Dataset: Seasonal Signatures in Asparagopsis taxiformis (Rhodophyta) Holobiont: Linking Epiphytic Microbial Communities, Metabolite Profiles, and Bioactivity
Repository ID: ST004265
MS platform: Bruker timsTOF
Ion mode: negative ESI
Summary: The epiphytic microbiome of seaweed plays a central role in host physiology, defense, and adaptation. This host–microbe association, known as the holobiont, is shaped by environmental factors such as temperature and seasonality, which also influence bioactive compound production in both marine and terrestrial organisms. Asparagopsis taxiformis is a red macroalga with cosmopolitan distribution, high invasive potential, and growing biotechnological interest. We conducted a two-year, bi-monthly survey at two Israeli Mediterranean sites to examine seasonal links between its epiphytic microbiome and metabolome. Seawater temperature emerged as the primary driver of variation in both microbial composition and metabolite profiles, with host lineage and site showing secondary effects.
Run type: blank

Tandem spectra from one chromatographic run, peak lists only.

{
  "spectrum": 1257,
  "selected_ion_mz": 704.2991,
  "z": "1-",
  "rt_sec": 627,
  "mass": [116.9269,138.0536,312.2898,313.2926,641.5709,642.5759,643.5773,644.5777,645.5826],
  "ab": [5,4,36,8,21,100,42,13,8]
}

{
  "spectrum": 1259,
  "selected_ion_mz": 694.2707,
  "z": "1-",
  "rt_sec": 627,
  "mass": [531.3676],
  "ab": [100]
}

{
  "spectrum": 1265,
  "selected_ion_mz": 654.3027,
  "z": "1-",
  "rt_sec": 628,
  "mass": [112.9864,115.0184,118.9926,145.0284,162.9837,171.0078,189.0182,312.2911,313.2935,484.3064,485.3089],
  "ab": [7,8,4,16,10,12,26,100,26,36,7]
}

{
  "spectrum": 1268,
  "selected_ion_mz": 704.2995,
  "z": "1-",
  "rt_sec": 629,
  "mass": [312.2928,387.2753,641.5756,642.5756,643.5754,644.5714,645.5791],
  "ab": [42,5,28,100,40,16,10]
}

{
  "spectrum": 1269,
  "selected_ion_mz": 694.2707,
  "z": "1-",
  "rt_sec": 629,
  "mass": [408.2672],
  "ab": [100]
}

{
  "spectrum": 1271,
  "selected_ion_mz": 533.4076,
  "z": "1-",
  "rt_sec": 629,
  "mass": [473.3853,474.3875,475.3843],
  "ab": [100,46,7]
}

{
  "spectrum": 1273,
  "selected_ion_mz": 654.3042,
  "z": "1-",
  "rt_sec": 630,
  "mass": [112.9862,115.0163,145.0293,162.9834,171.0081,189.0185,312.2918,313.2945,484.3058,485.3107],
  "ab": [8,4,13,7,8,18,100,27,35,7]
}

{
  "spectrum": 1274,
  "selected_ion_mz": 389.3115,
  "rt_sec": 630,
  "mass": [329.2906,330.2895],
  "ab": [100,76]
}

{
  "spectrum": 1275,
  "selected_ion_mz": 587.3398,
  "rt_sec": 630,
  "mass": [112.9853,255.2347,533.3494,534.3557],
  "ab": [32,100,68,33]
}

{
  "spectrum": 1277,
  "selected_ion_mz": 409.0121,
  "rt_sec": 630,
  "mass": [389.2490,390.2583,407.2654],
  "ab": [100,44,44]
}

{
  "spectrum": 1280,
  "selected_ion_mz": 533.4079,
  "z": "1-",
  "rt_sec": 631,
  "mass": [473.3845,474.3884,475.3826],
  "ab": [100,44,6]
}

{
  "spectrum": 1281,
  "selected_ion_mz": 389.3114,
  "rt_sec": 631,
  "mass": [329.2892,330.2911],
  "ab": [100,50]
}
